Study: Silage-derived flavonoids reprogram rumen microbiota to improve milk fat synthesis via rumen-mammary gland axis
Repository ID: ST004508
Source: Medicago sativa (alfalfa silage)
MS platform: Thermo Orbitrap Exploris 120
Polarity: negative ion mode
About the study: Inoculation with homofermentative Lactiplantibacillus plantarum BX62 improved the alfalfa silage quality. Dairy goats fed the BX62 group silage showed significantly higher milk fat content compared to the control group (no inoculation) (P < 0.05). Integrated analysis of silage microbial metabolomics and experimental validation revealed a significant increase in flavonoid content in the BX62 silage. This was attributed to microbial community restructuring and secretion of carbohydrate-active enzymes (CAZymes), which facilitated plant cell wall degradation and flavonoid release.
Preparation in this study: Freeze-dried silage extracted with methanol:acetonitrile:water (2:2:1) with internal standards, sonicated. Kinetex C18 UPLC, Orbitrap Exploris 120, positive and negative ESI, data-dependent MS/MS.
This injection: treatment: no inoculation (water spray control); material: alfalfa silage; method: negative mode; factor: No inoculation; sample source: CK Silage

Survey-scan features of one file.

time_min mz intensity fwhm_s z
3.24 359.2057 1.5e7 18 1
3.24 216.1230 1.2e7 3 1
3.24 559.2554 1.1e7 4 2
3.24 353.1011 9.5e6 3 1
3.24 121.0289 4.7e8 3 1
3.24 521.1277 2.8e8 3 1
3.25 179.0341 3.9e7 3 1
3.25 229.1434 3.3e7 5 1
3.25 248.1313 1.1e7 3 1
3.25 809.2993 9.4e6 5 1
3.26 591.1330 1.3e8 3 1
3.26 398.0730 8.6e7 6 2
3.26 797.1538 2.1e7 6 1
3.26 295.0627 1.2e7 3 2
3.27 289.0340 1.3e7 3 1
3.28 411.1310 2.1e8 4 1
3.28 614.2484 2.4e7 4 1
3.28 317.1955 1.6e7 4 1
3.29 471.0837 5.3e7 6 2
3.29 401.1587 1.8e7 3 1
3.30 231.1590 1.3e8 3 1
3.30 187.0966 1.4e8 3 1
3.30 537.1227 1.2e8 3 1
3.30 352.1748 4.2e7 3 1
3.30 479.0994 1.4e7 6 2
3.30 583.1993 1.3e7 3 1
3.30 501.1592 1.2e7 3 1
3.30 267.1589 9.5e6 3 1
3.31 245.1382 3.5e7 3 1
3.31 250.1073 9.1e6 3 1
3.31 243.1226 1.5e8 3 1
3.31 771.2110 3.7e7 4 1
3.32 301.0340 2.3e7 3 1
3.33 329.1591 2.8e7 3 1
3.33 655.3050 9.0e6 3 2
3.34 363.0737 1.2e8 5 1
3.35 343.2108 1.2e8 17 1
3.35 173.1174 1.1e8 3 1
3.35 185.1174 2.1e7 3 1
3.36 582.2765 3.6e7 3 2
3.36 383.0678 3.4e7 5 2
3.36 341.1953 1.5e7 8 1
3.36 533.1643 1.1e7 3 1
3.36 263.1276 9.8e6 3 1
3.36 241.1070 9.5e6 3 1
3.37 517.1907 3.1e7 4 1
3.37 598.2535 2.6e7 4 1
3.37 536.2530 1.7e7 3 2
3.37 1103.5237 8.7e6 2 2
3.38 551.2581 1.8e8 3 2
3.38 531.2063 1.0e7 4 1
3.38 509.2478 9.7e6 3 2
3.38 413.0783 2.9e7 4 2
3.38 347.0755 1.7e7 2 1
3.38 273.1695 1.6e7 7 1
3.38 463.2246 1.2e7 3 2
3.39 121.0288 2.7e7 1 -
3.40 478.2294 1.2e8 3 2
3.40 957.4658 1.3e7 3 1
3.40 559.2740 9.9e6 3 2
3.41 589.2841 5.7e7 4 2
3.41 231.1590 2.0e7 2 1
3.41 253.0493 1.9e7 3 1
3.41 427.1260 1.4e7 5 1
3.41 574.2790 8.5e7 4 2
3.41 121.0289 6.7e7 2 1
3.41 193.0497 6.1e7 3 1
3.41 516.2556 1.3e7 4 2
3.42 299.1850 2.0e7 4 1
3.42 315.0495 3.6e8 3 1
3.42 267.1225 9.3e7 3 1
3.42 223.1329 3.0e7 3 1
3.42 331.0445 1.8e7 4 1
3.42 229.1434 1.4e7 3 -
3.43 345.2266 4.4e7 4 1
3.43 329.0288 1.5e7 4 1
3.43 667.2220 9.3e6 4 1
3.43 225.1121 2.4e7 3 1
3.43 285.0753 1.3e7 3 1
3.43 241.1070 9.2e6 3 -
3.44 245.1382 1.9e7 3 1
3.45 411.1311 1.2e8 4 1
3.45 301.0339 6.1e7 3 1
3.45 399.1642 1.6e7 7 1
3.45 582.2577 1.3e7 3 1
3.45 501.2503 4.6e7 3 2
3.45 269.1382 3.4e7 3 1
3.45 943.4870 1.4e7 3 1
3.45 333.1072 8.3e6 5 1
3.46 299.0182 1.9e7 7 -
3.46 558.2661 1.1e7 3 2
3.46 398.5746 1.8e7 4 -
3.46 303.2163 1.1e7 4 1
3.47 785.2259 1.1e7 4 1
3.47 493.2346 1.1e7 3 2
3.47 587.0808 8.9e6 2 1
3.48 571.0858 1.1e8 2 1
3.48 629.2572 1.9e7 3 1
3.48 285.0390 6.4e8 4 1
3.48 398.0730 4.2e7 4 1
